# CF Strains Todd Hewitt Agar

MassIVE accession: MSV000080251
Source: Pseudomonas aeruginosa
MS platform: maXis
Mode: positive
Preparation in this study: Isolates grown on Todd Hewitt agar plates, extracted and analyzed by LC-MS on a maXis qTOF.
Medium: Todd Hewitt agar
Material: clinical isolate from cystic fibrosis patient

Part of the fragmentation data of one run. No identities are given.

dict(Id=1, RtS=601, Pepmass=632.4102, data=[(632.413, 100), (630.437, 17), (629.438, 17), (520.292, 18), (351.060, 15), (229.122, 15), (190.910, 26), (185.096, 14), (132.099, 14), (87.041, 14)])

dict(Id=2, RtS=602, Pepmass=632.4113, data=[(632.409, 100), (577.464, 13), (573.456, 14), (554.357, 13), (553.419, 18), (520.286, 35), (362.186, 21), (304.188, 12), (251.136, 14), (123.105, 13)])

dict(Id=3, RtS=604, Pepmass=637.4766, data=[(637.478, 52), (579.363, 31), (578.459, 36), (577.456, 60), (465.329, 61), (423.280, 29), (381.273, 38), (353.208, 47), (269.149, 69), (223.142, 100)])

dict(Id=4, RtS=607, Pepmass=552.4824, data=[(550.740, 10), (550.625, 100), (535.466, 10), (495.339, 12), (443.301, 10), (231.100, 18), (127.152, 10), (89.063, 20), (85.105, 10), (58.899, 10)])

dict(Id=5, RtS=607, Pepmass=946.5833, data=[(946.591, 100), (944.568, 9), (943.612, 22), (942.603, 43), (941.613, 14), (897.858, 9), (887.569, 9), (886.588, 10), (464.223, 9), (286.177, 10)])

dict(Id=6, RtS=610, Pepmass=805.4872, data=[(619.289, 31), (582.242, 16), (581.239, 27), (563.225, 32), (528.302, 31), (527.297, 77), (472.239, 23), (471.234, 98), (416.174, 51), (415.173, 100)])

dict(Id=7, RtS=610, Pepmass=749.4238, data=[(747.481, 35), (745.483, 50), (675.358, 25), (581.248, 28), (563.218, 58), (527.301, 25), (472.238, 26), (415.172, 82), (334.164, 100), (332.152, 32)])

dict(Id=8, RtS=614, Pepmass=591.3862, data=[(591.385, 100), (533.378, 12), (531.363, 12), (481.275, 9), (479.258, 29), (213.075, 17), (211.060, 10), (195.064, 9), (193.119, 10), (177.087, 10)])

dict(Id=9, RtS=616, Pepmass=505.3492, data=[(505.343, 100), (503.500, 12), (503.280, 40), (449.279, 17), (447.337, 12), (394.228, 13), (393.220, 59), (349.200, 15), (281.102, 14), (118.084, 13)])

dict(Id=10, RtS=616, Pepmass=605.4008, data=[(605.402, 100), (603.408, 69), (547.399, 21), (495.259, 19), (434.300, 26), (421.250, 30), (322.165, 45), (297.206, 19), (233.123, 24), (163.075, 18)])

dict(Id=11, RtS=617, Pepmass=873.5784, data=[(873.584, 100), (870.825, 14), (816.509, 20), (814.556, 28), (813.559, 39), (791.590, 19), (732.632, 15), (575.214, 15), (527.291, 19), (215.142, 14)])

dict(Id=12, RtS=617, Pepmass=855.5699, data=[(855.571, 100), (853.572, 13), (852.525, 12), (691.422, 20), (688.473, 20), (516.332, 13), (477.315, 14), (421.252, 14), (415.222, 15), (360.176, 13)])

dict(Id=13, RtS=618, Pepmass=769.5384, data=[(769.535, 100), (714.494, 25), (602.361, 21), (486.355, 19), (421.258, 31), (406.218, 23), (353.172, 25), (352.170, 26), (334.162, 43), (332.151, 30)])

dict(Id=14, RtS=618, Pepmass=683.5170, data=[(628.450, 22), (576.347, 23), (574.341, 25), (382.221, 23), (364.208, 19), (309.153, 29), (308.149, 100), (306.134, 24), (262.143, 26), (244.134, 31)])

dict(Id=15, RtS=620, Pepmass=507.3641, data=[(507.365, 100), (505.334, 23), (505.282, 29), (504.286, 19), (475.318, 13), (395.244, 32), (265.095, 13), (243.846, 13), (184.890, 15), (132.987, 15)])

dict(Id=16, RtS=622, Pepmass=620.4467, data=[(620.447, 100), (618.467, 18), (618.407, 28), (420.310, 43), (412.502, 18), (409.262, 21), (262.105, 23), (232.126, 18), (214.132, 18), (79.074, 19)])

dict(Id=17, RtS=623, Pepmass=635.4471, data=[(635.447, 100), (633.635, 8), (633.431, 96), (632.448, 14), (523.320, 18), (521.311, 12), (520.326, 9), (503.305, 8), (475.300, 6), (323.291, 7)])

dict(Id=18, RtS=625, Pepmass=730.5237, data=[(730.524, 100), (729.007, 15), (728.490, 25), (619.382, 19), (618.394, 25), (604.463, 14), (590.521, 17), (589.514, 33), (457.259, 17), (241.071, 21)])

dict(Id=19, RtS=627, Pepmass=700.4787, data=[(700.475, 100), (698.951, 11), (698.519, 8), (698.448, 14), (697.510, 19), (640.448, 12), (563.501, 19), (320.144, 18), (268.091, 10), (264.121, 8)])

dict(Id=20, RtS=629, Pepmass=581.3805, data=[(581.379, 100), (579.450, 12), (540.324, 12), (497.290, 14), (469.257, 19), (409.245, 12), (285.831, 12), (264.122, 49), (218.121, 14), (190.122, 24)])

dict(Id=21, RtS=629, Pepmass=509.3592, data=[(509.358, 100), (507.331, 17), (381.328, 9), (378.205, 6), (328.402, 8), (283.267, 7), (256.261, 8), (254.249, 7), (118.084, 6), (110.104, 6)])

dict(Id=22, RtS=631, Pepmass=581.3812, data=[(581.376, 100), (469.260, 16), (466.285, 17), (397.233, 20), (237.135, 13), (227.093, 14), (192.181, 12), (184.885, 13), (161.060, 17), (148.051, 11)])

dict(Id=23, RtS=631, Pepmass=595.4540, data=[(595.454, 100), (593.369, 15), (416.225, 12), (327.323, 15), (310.308, 15), (305.138, 14), (264.121, 24), (262.107, 18), (192.145, 13), (190.124, 14)])

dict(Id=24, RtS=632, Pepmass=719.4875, data=[(719.485, 83), (717.513, 44), (716.504, 20), (578.517, 100), (577.512, 88), (576.504, 41), (519.368, 20), (211.051, 17), (175.135, 26), (157.122, 22)])

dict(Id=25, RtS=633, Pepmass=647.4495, data=[(647.448, 100), (645.485, 22), (591.413, 17), (589.459, 16), (536.320, 22), (535.314, 24), (533.300, 14), (452.864, 13), (346.271, 26), (181.088, 15)])

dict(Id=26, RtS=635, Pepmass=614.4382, data=[(614.436, 100), (611.391, 8), (599.188, 9), (503.319, 15), (502.318, 31), (390.135, 8), (257.103, 8), (221.086, 9), (211.053, 13), (193.080, 11)])

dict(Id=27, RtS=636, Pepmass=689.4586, data=[(689.458, 100), (687.461, 8), (686.446, 14), (629.434, 6), (578.341, 10), (551.501, 12), (549.472, 8), (313.274, 7), (309.130, 15), (263.124, 8)])

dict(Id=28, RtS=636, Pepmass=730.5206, data=[(730.518, 100), (728.483, 33), (727.570, 19), (727.517, 22), (727.462, 22), (686.425, 15), (589.517, 24), (366.189, 14), (184.078, 18), (133.088, 21)])

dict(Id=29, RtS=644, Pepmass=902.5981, data=[(902.596, 100), (900.586, 49), (840.523, 12), (838.386, 13), (475.001, 15), (389.770, 13), (206.152, 12), (164.877, 12), (132.966, 13), (117.090, 13)])

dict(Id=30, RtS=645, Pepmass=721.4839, data=[(721.483, 100), (719.467, 69), (661.468, 18), (578.526, 12), (577.514, 11), (549.356, 9), (285.096, 10), (265.069, 14), (221.084, 10), (95.080, 9)])
